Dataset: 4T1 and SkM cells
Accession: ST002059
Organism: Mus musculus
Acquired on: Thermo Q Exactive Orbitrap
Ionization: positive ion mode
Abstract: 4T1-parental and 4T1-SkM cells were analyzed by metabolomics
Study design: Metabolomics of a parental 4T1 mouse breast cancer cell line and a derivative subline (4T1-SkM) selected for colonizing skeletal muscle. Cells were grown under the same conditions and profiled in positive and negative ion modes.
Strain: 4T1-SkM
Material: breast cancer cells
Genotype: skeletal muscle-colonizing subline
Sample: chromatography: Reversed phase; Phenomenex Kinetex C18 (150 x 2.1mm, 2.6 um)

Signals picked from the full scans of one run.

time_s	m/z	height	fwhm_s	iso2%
227	158.964	3.7e6	1	-
227	230.248	2.4e6	2	-
227	89.069	2.3e6	2	-
227	294.939	1.9e6	1	-
227	69.045	1.8e6	2	-
227	318.300	1.1e6	3	-
227	216.923	9.8e5	1	-
227	340.282	5.5e5	1	-
227	105.042	1.6e7	2	-
227	124.087	1.6e7	2	-
227	247.166	8.5e6	2	-
227	153.139	7.7e6	2	-
227	90.977	7.1e6	1	-
227	101.071	6.1e6	2	-
227	150.128	2.5e6	2	-
227	122.096	1.6e6	2	-
227	97.076	1.5e6	8	-
227	80.948	7.6e5	1	-
227	242.925	7.3e5	1	-
227	104.107	5.0e5	2	-
228	74.096	4.7e7	2	-
228	238.907	8.9e5	1	-
228	306.894	8.4e5	1	-
228	136.112	6.5e5	2	-
228	165.113	5.5e5	3	-
228	332.916	3.5e6	2	-
228	98.961	2.1e6	1	-
228	111.020	2.7e8	3	-
228	131.533	1.4e8	2	-
228	112.018	1.1e8	3	-
228	139.988	9.5e7	2	37
228	132.531	5.6e7	2	4
228	184.985	5.3e7	2	39
228	181.014	4.4e7	2	35
228	156.991	3.4e7	3	-
228	111.522	2.3e7	3	-
228	90.507	1.9e7	2	-
228	226.012	1.8e7	2	37
228	207.017	1.7e7	3	35
228	113.017	1.5e7	3	-
228	144.982	1.5e7	2	41
228	132.035	1.5e7	3	-
228	158.986	1.3e7	3	-
228	112.519	7.5e6	3	-
228	91.505	7.2e6	3	-
228	133.530	6.9e6	2	-
228	133.033	4.9e6	2	-
228	140.996	4.4e6	2	-
228	143.981	4.2e6	2	-
228	182.022	3.8e6	2	-
228	334.911	2.9e6	1	-
228	99.512	2.8e6	3	-
228	181.988	2.6e6	3	-
228	112.518	2.5e6	3	-
228	188.978	2.5e6	2	-
228	330.915	2.4e6	2	-
228	314.943	2.2e6	2	-
228	132.032	2.2e6	3	-
228	143.959	2.0e6	2	-
228	142.991	1.7e6	2	-
228	184.018	1.6e6	2	-
228	160.984	1.4e6	3	-
228	165.991	1.3e6	3	-
228	142.984	1.2e6	3	-
228	113.518	1.2e6	2	-
228	100.956	1.1e6	2	-
228	208.015	1.1e6	3	-
228	230.005	1.0e6	2	-
228	145.981	1.0e6	3	-
228	316.938	9.2e5	2	-
228	125.972	9.2e5	2	-
228	336.907	8.9e5	1	-
228	118.028	8.7e5	3	-
228	145.954	8.0e5	2	-
228	190.978	8.0e5	3	-
228	324.883	7.7e5	2	-
228	134.032	7.6e5	2	-
228	92.503	7.6e5	2	-
228	152.047	6.7e5	2	-
228	164.067	6.6e5	3	-
228	176.492	6.6e5	3	-
228	333.912	6.6e5	1	-
228	322.886	6.2e5	2	-
228	273.916	6.1e5	2	-
228	182.012	5.8e5	2	-
228	291.889	5.8e5	1	-
228	187.007	5.8e5	2	-
228	304.921	5.7e5	1	-
228	70.991	5.5e5	2	-
228	187.981	5.1e5	3	-
228	329.918	5.0e5	2	-
228	137.998	4.9e5	3	-
228	186.222	4.9e5	2	-
229	130.159	9.9e7	2	-
229	111.519	2.2e7	3	-
229	109.522	1.2e7	6	-
229	114.017	4.1e6	3	-
229	94.045	4.0e6	3	-
229	185.983	3.6e6	3	-
229	140.986	2.4e6	3	-
229	174.957	2.2e6	3	-
229	120.026	1.9e6	2	-
229	124.544	1.5e6	3	-
229	69.994	1.2e6	3	-
229	100.011	1.1e6	4	-
229	82.022	8.4e5	2	-
229	151.035	7.7e5	3	17
229	121.023	6.8e5	2	-
229	296.970	6.5e5	2	-
229	117.027	5.4e5	1	-
229	315.940	4.8e5	1	-
229	102.034	1.4e8	3	2
229	122.547	6.3e7	3	-
229	81.520	1.4e7	2	-
229	102.535	1.1e7	3	-
229	123.049	6.6e6	3	-
229	125.986	4.4e6	3	-
229	312.943	2.2e6	3	-
229	102.533	2.0e6	3	-
229	91.006	1.6e6	2	-
229	117.959	8.9e5	3	-
229	211.010	8.0e5	2	-
229	171.006	7.9e5	3	-
229	95.044	6.0e5	3	-
229	167.013	3.9e7	3	1
229	139.018	3.6e7	3	1
229	90.526	9.4e6	3	-
229	97.991	8.4e6	3	-
229	208.039	7.6e6	3	-
229	205.017	7.2e6	3	-
229	198.017	5.2e6	3	42
229	195.993	5.1e6	3	3
229	180.044	4.7e6	3	-
229	215.984	3.9e6	3	51
229	115.964	2.7e6	3	-
229	140.951	2.0e6	3	-
229	180.022	1.9e6	3	-
229	163.990	1.9e6	3	-
229	108.023	1.9e6	5	-
229	99.531	1.6e6	3	-
229	199.015	1.4e6	3	-
229	157.994	1.3e6	3	-
229	98.014	1.3e6	5	-
229	123.046	1.2e6	2	-
229	89.008	9.7e5	2	-
229	150.996	9.5e5	6	-
229	100.510	9.4e5	3	-
229	271.916	9.2e5	3	-
229	325.937	8.9e5	4	-
229	124.956	8.8e5	4	-
229	70.013	6.9e5	3	-
229	143.011	6.9e5	2	-
229	195.020	6.8e5	8	-
229	320.887	6.5e5	3	-
229	133.993	6.4e5	5	-
229	289.888	5.7e5	2	-
229	94.545	5.1e5	3	-
229	201.976	5.0e5	3	-
229	287.888	4.8e5	2	-
230	167.998	1.1e7	3	4
230	116.524	4.2e6	3	-
230	153.993	3.3e6	21	-
230	149.988	3.0e6	3	-
230	157.988	1.9e6	3	-
230	137.038	1.4e6	3	-
230	328.915	1.3e6	2	-
230	284.910	1.2e6	6	-
230	68.993	1.1e6	2	-
230	103.032	1.0e6	3	-
230	176.953	9.4e5	3	-
230	237.020	9.2e5	3	-
230	119.014	8.9e5	6	-
230	219.976	7.7e5	3	-
230	91.027	5.9e5	3	-
230	166.004	5.7e5	4	-
230	286.905	5.1e5	5	-
230	131.021	4.7e5	3	-
230	83.060	1.5e8	18	-
230	89.507	1.7e7	2	-
230	130.522	6.1e6	5	-
230	227.154	2.0e6	2	-
230	125.529	1.9e6	3	-
230	126.972	1.7e6	3	-
230	178.991	1.4e6	6	-
230	174.999	1.4e6	3	-
230	165.983	1.1e6	7	-
230	168.999	1.1e6	4	-
230	84.057	9.4e5	16	-
230	161.494	7.6e5	2	-
230	192.022	6.0e5	6	-
230	175.492	6.0e5	3	-
230	225.138	5.3e5	3	-
230	223.988	3.9e6	16	-
230	266.938	1.1e6	6	-
230	88.509	9.7e5	3	-
233	282.910	6.3e6	10	-
233	173.030	8.2e5	18	-
233	241.883	5.5e5	11	-
233	89.507	1.6e7	2	-
233	280.915	7.4e5	11	-
